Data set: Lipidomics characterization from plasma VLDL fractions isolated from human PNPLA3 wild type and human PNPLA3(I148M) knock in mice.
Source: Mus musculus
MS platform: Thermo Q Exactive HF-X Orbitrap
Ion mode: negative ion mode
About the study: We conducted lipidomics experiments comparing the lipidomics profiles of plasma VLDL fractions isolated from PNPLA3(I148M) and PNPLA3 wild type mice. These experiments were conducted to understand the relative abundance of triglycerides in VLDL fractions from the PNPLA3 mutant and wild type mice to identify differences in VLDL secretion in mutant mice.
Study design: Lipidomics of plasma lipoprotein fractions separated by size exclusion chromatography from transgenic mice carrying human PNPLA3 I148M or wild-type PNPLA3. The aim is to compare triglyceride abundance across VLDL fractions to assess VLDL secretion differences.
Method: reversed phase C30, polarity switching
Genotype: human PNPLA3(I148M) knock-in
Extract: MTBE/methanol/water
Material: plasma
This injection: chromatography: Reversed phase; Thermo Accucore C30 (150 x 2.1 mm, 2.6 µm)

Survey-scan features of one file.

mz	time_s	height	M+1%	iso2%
588.8353	748	2.8e5	-	-
460.8921	748	1.9e5	-	-
471.9427	748	1.5e5	-	-
570.8252	748	1.3e5	-	-
592.8300	748	1.1e5	-	-
249.1169	748	1.1e5	-	-
448.9966	748	8.2e4	-	-
486.9522	748	2.4e5	-	-
263.9855	748	1.8e5	-	-
310.9314	748	1.5e5	-	-
496.8505	748	1.2e5	-	-
262.9895	748	1.1e5	-	-
226.9655	748	1.0e5	-	-
237.0757	748	8.4e4	-	-
502.8814	748	7.5e4	-	-
534.8672	749	2.0e5	-	-
470.9134	749	1.6e5	-	-
262.0752	749	1.5e5	-	-
507.2079	749	1.3e5	-	-
507.9006	749	1.2e5	-	-
248.8314	749	1.2e5	-	-
424.9339	749	1.1e5	-	-
488.8619	749	9.3e4	-	-
746.5147	749	8.4e4	-	-
229.0503	749	8.3e4	-	-
673.5062	749	8.2e4	-	-
207.9309	750	1.3e5	-	-
362.8758	750	1.3e5	-	-
434.9809	750	1.2e5	-	-
372.1262	750	1.1e5	-	-
250.9804	750	9.6e4	-	-
247.7950	750	8.7e4	-	-
510.8658	750	8.6e4	-	-
485.9582	750	8.3e4	-	-
543.0276	750	7.4e4	-	-
356.9012	751	2.6e5	-	-
830.4982	751	2.0e5	59	-
560.8766	751	1.7e5	-	-
902.5941	751	1.5e5	55	-
249.0091	751	1.5e5	-	-
552.9427	751	1.2e5	-	-
550.9450	751	1.1e5	-	-
773.5826	752	3.4e5	41	-
301.1151	753	1.1e5	-	-
778.5523	753	1.0e5	-	-
538.9265	754	1.5e5	-	-
1030.5245	754	1.3e5	-	-
474.9333	754	1.1e5	-	-
375.1522	754	8.7e4	-	-
852.9653	754	8.4e4	-	-
826.4886	755	2.8e5	-	-
956.5202	755	2.0e5	58	-
910.5770	755	1.5e5	-	-
843.5528	755	1.2e5	-	-
453.4318	755	1.1e5	-	-
540.8348	755	1.0e5	-	-
1024.5069	755	1.0e5	-	-
239.1293	755	9.0e4	-	-
438.9496	755	8.4e4	-	-
940.5401	755	7.1e4	-	-
206.8910	756	3.0e5	-	-
816.5329	756	2.8e5	39	37
206.8972	756	1.9e5	-	-
496.9737	756	9.7e4	-	-
397.3690	756	9.1e4	-	-
481.4636	756	8.2e4	-	-
285.9092	756	7.7e4	-	-
909.5743	757	2.7e5	-	-
770.9617	757	1.8e5	-	-
236.9297	757	8.4e4	-	-
1031.5323	757	8.3e4	-	-
276.1037	757	8.2e4	-	-
941.5464	757	7.8e4	-	-
343.1739	758	8.6e4	-	-
248.9447	759	2.8e5	-	-
675.5218	759	2.0e5	42	-
358.8993	759	1.4e5	-	-
977.5611	759	1.1e5	-	-
507.2080	759	1.1e5	-	-
245.9889	759	7.3e4	-	-
616.8700	760	7.2e4	-	-
248.9370	761	1.5e5	-	-
250.9805	761	1.0e5	-	-
988.5518	761	9.2e4	-	-
248.9492	762	2.0e5	-	-
312.0428	762	1.8e5	-	-
772.9591	762	1.6e5	-	-
540.9235	762	1.0e5	-	-
213.1444	762	9.5e4	-	-
250.1597	762	8.7e4	-	-
548.9481	762	8.7e4	-	-
247.7952	762	8.6e4	-	-
792.5554	762	7.7e4	-	-
213.4003	762	7.0e4	-	-
213.3955	763	7.4e4	-	-
576.8825	763	9.0e4	-	-
582.9091	763	8.8e4	-	-
864.5778	765	3.1e5	60	-
224.8564	765	1.6e5	-	-
262.1237	766	9.2e4	-	-
483.9616	766	8.3e4	-	-
244.1067	766	8.2e4	-	-
649.5537	767	1.2e5	-	-
642.8083	767	8.5e4	-	-
201.0988	768	2.3e5	-	-
230.0973	768	1.3e5	-	-
455.4114	768	1.3e5	-	-
436.9782	768	8.3e4	-	-
502.8812	768	7.2e4	-	-
792.5315	769	3.2e5	-	-
802.1317	769	2.7e5	-	-
886.5779	769	2.2e5	-	-
933.5233	769	1.7e5	-	-
794.5342	769	1.4e5	-	-
208.0724	769	1.3e5	-	-
886.5253	769	1.0e5	-	-
231.1100	769	1.0e5	-	-
221.1543	769	9.5e4	-	-
488.9490	769	8.3e4	-	-
301.5260	769	7.2e4	-	-
803.1554	770	1.6e5	-	-
218.0780	770	1.6e5	-	-
1000.5065	770	1.1e5	-	-
538.8388	770	8.6e4	-	-
496.9742	770	8.3e4	-	-
860.5220	770	7.5e4	-	-
819.5522	770	1.5e5	-	-
690.9559	770	1.3e5	-	-
803.9781	770	1.2e5	-	-
553.8801	770	9.5e4	-	-
610.8428	770	9.2e4	-	-
275.1366	770	9.1e4	-	-
303.1317	770	8.2e4	-	-
803.0008	771	2.3e5	54	-
916.5431	771	1.2e5	83	-
496.8503	771	1.1e5	-	-
542.8310	771	9.7e4	-	-
749.5821	772	3.0e5	33	-
885.5745	772	2.9e5	-	-
932.5187	772	2.8e5	-	-
793.5367	772	1.9e5	-	-
499.4360	772	1.1e5	-	-
257.1255	772	9.2e4	-	-
243.1026	772	9.0e4	-	-
454.9004	772	8.8e4	-	-
375.1641	772	8.2e4	-	-
526.8171	774	1.3e5	-	-
481.4634	774	7.9e4	-	-
239.1292	774	7.8e4	-	-
248.7295	774	7.4e4	-	-
249.0020	775	2.6e5	-	-
224.8567	775	1.4e5	-	-
953.5612	775	1.4e5	-	-
422.9365	775	1.3e5	-	-
241.0947	775	8.3e4	-	-
207.1499	775	8.2e4	-	-
448.9968	775	7.2e4	-	-
528.8137	775	7.0e4	-	-
768.5535	776	1.0e5	-	-
285.9091	776	8.5e4	-	-
207.3953	776	7.6e4	-	-
207.1442	777	1.2e5	-	-
331.1128	777	8.4e4	-	-
612.5944	777	7.0e4	-	-
834.5673	778	3.0e5	56	-
878.5927	778	2.7e5	58	-
897.5690	779	2.0e5	-	-
835.5347	779	1.5e5	-	-
1006.5239	779	1.1e5	-	-
411.3848	779	9.5e4	-	-
329.1583	779	7.3e4	-	-
312.9112	779	1.2e5	-	-
236.9295	779	1.2e5	-	-
485.1619	779	9.5e4	-	-
250.1598	780	1.0e5	-	-
341.1082	780	8.7e4	-	-
247.7952	780	8.6e4	-	-
357.0776	780	8.5e4	-	-
248.9493	781	2.5e5	-	-
618.8679	781	2.2e5	-	-
550.9454	781	1.3e5	-	-
540.9238	781	1.3e5	-	-
257.9395	781	1.0e5	-	-
964.5502	781	8.2e4	-	-
311.1690	781	8.1e4	-	-
554.9390	781	8.0e4	-	-
219.0983	781	8.0e4	-	-
356.9011	782	2.7e5	-	-
560.8762	782	2.0e5	-	-
299.9191	782	1.1e5	-	-
616.8701	782	9.6e4	-	-
399.1500	782	8.6e4	-	-
562.8745	782	8.5e4	-	-
396.8914	783	1.0e5	-	-
861.5511	784	1.3e5	-	-
243.0604	785	1.0e5	-	-
620.8647	786	2.7e5	-	-
384.9358	786	1.8e5	-	-
249.9639	786	1.3e5	-	-
296.9819	786	1.3e5	-	-
378.9186	786	9.3e4	-	-
345.9828	786	7.8e4	-	-
398.8869	786	7.1e4	-	-
573.8911	786	6.9e4	-	-
248.9367	787	1.6e5	-	-
316.9484	787	1.2e5	-	-
310.9312	787	1.1e5	-	-
303.9140	787	7.3e4	-	-
357.0641	788	1.1e5	-	-
248.8316	788	1.1e5	-	-
237.0757	788	8.9e4	-	-
761.5827	789	1.1e5	-	-
344.0909	789	1.1e5	-	-
1001.5680	790	1.2e5	-	-
840.5778	791	3.0e5	59	-
738.5875	792	1.3e5	-	-
927.5633	792	1.3e5	-	-
248.8288	792	1.0e5	-	-
249.9638	792	9.1e4	-	-
358.0866	792	7.8e4	-	-
933.5807	793	2.3e5	-	-
586.8381	793	2.1e5	-	-
787.5771	793	1.6e5	-	-
315.0821	793	9.1e4	-	-
492.8561	794	2.0e5	-	-
534.8672	794	1.6e5	-	-
844.9487	794	1.3e5	-	-
372.1269	794	1.2e5	-	-
540.8348	794	1.0e5	-	-
701.5859	794	9.6e4	-	-
221.6449	794	9.2e4	-	-
241.0947	794	8.7e4	-	-
422.9365	794	8.7e4	-	-
294.1794	794	8.1e4	-	-
202.9179	794	7.5e4	-	-
488.9489	794	7.4e4	-	-
558.8683	794	7.2e4	-	-
466.9448	795	2.6e5	-	-
709.6477	795	2.5e5	-	-
737.5832	795	2.3e5	-	-
1021.5264	795	2.3e5	66	-
460.8920	795	1.6e5	-	-
472.9103	795	1.5e5	-	-
221.6384	795	1.5e5	-	-
880.6169	795	1.5e5	49	-
414.1247	795	1.3e5	-	-
1015.5098	795	1.2e5	-	-
236.1056	795	1.1e5	-	-
735.5824	795	8.5e4	-	-
485.1618	795	7.0e4	-	-
540.8584	795	3.1e5	-	-
248.9446	795	3.1e5	-	-
221.3874	795	2.8e5	-	-
456.8978	795	2.2e5	-	-
427.9715	795	2.0e5	-	-
221.3943	795	1.8e5	-	-
522.9102	795	1.7e5	-	-
588.8351	795	1.5e5	-	-
397.3688	795	1.1e5	-	-
474.9331	795	1.1e5	-	-
519.9191	795	1.1e5	-	-
375.1523	795	9.0e4	-	-
207.1445	795	8.8e4	-	-
434.9807	795	8.8e4	-	-
454.9010	795	8.6e4	-	-
852.9656	795	7.1e4	-	-
407.1690	795	7.1e4	-	-
885.6540	796	2.1e5	-	-
490.8588	796	1.5e5	-	-
499.4361	796	1.3e5	-	-
1089.5132	796	1.1e5	-	-
424.9339	796	1.0e5	-	-
400.1088	796	9.5e4	-	-
795.5934	796	8.1e4	-	-
496.8502	796	8.1e4	-	-
539.8648	796	7.3e4	-	-
458.8948	797	2.2e5	-	-
506.8719	797	1.7e5	-	-
480.9608	797	1.6e5	-	-
301.1151	797	1.1e5	-	-
543.0272	797	9.0e4	-	-
526.8170	797	7.8e4	-	-
532.9315	798	1.3e5	-	-
566.8929	798	1.1e5	-	-
964.5515	798	1.0e5	-	-
469.9456	798	8.8e4	-	-
375.1642	798	7.7e4	-	-
527.4671	799	1.3e5	-	-
602.8539	799	1.2e5	-	-
621.8679	799	9.5e4	-	-
604.8518	800	2.1e5	-	-
534.9305	800	1.4e5	-	-
814.5022	800	1.1e5	-	-
610.8430	800	1.1e5	-	-
341.1083	800	8.5e4	-	-
829.6288	800	7.8e4	-	-
584.9065	801	2.8e5	-	-
911.5710	801	1.1e5	-	-
634.8813	801	9.3e4	-	-
312.9113	801	7.8e4	-	-
573.8907	801	7.6e4	-	-
897.5686	802	1.8e5	-	-
899.5697	802	7.9e4	-	-
327.0928	802	7.5e4	-	-
570.8906	803	3.2e5	-	-
552.9425	803	1.4e5	-	-
922.5787	803	7.2e4	-	-
586.9035	803	3.1e5	19	-
606.8491	803	2.5e5	30	-
640.8105	803	1.2e5	-	-
548.9483	803	7.8e4	-	-
429.1356	803	7.5e4	-	-
248.9392	804	3.0e5	-	-
590.8979	804	8.4e4	-	-
656.8231	805	1.4e5	-	-
231.0484	805	7.5e4	-	-
399.1499	806	9.4e4	-	-
311.1692	806	8.7e4	-	-
638.8126	806	8.0e4	-	-
237.0756	806	7.8e4	-	-
929.5398	807	1.0e5	-	-
642.8074	809	9.3e4	-	-
249.0088	809	1.9e5	-	-
248.8298	809	9.7e4	-	-
263.9854	810	2.0e5	-	-
554.9389	810	7.2e4	-	-
851.6299	811	1.4e5	54	-
278.1110	811	8.0e4	-	-
608.8463	812	2.0e5	-	-
224.8538	812	1.3e5	-	-
249.0059	813	3.5e5	-	-
248.9493	813	2.4e5	-	-
708.5472	813	2.0e5	-	-
312.9113	813	1.0e5	-	-
248.7296	813	8.1e4	-	-
735.5828	814	9.7e4	-	-
243.0603	814	9.6e4	-	-
777.5410	814	9.2e4	62	-
248.9448	815	3.3e5	-	-
238.0077	815	8.8e4	-	-
262.9896	815	7.3e4	-	-
562.8748	816	9.5e4	-	-
249.0506	817	2.8e5	-	-
249.0231	817	1.4e5	-	-
740.5255	817	1.0e5	-	-
362.8761	817	8.8e4	-	-
285.9091	817	8.3e4	-	-
384.9358	818	3.2e5	-	-
212.9106	818	1.2e5	-	-
342.0536	818	8.5e4	-	-
428.1016	818	7.7e4	-	-
280.9400	818	2.7e5	-	-
357.0643	818	1.3e5	-	-
774.5447	818	1.1e5	-	-
337.9064	818	1.0e5	-	-
764.5253	820	1.1e5	-	-
304.9143	820	8.4e4	-	-
219.0983	821	7.4e4	-	-
772.5311	821	7.1e4	-	-
786.5667	822	2.1e5	46	-
310.9312	822	1.9e5	-	-
257.9395	822	1.2e5	-	-
346.9976	822	9.5e4	-	-
737.5802	822	8.1e4	-	-
701.5848	822	7.2e4	-	-
719.5877	822	7.0e4	-	-
842.5920	823	2.0e5	-	-
249.9639	823	1.7e5	-	-
773.5345	824	8.0e4	-	-
303.9139	824	7.8e4	-	-
486.9522	824	7.3e4	-	-
314.1088	824	7.1e4	-	-
316.9483	825	2.0e5	-	-
378.9188	825	1.7e5	-	-
446.9063	825	1.4e5	-	-
452.9233	825	1.2e5	-	-
331.9730	825	1.2e5	-	-
884.5650	825	9.1e4	-	-
514.8939	825	7.8e4	-	-
413.0907	825	9.7e4	-	-
353.9547	825	8.0e4	-	-
325.1844	825	7.3e4	-	-
248.8275	826	1.2e5	-	-
790.5019	826	7.6e4	-	-
248.9421	827	3.3e5	-	-
636.8778	827	7.4e4	-	-
249.0021	828	3.0e5	-	-
280.0899	828	1.1e5	-	-
638.8135	828	8.0e4	-	-
955.5533	830	9.3e4	-	-
296.9819	831	1.7e5	-	-
582.5112	831	1.5e5	-	-
856.6005	831	9.4e4	-	-
650.4996	831	8.5e4	-	-
342.0535	831	8.2e4	-	-
306.1060	832	3.1e5	-	-
757.6480	832	1.8e5	-	-
825.6357	832	1.1e5	-	-
843.5961	832	8.6e4	-	-
658.8196	832	7.6e4	-	-
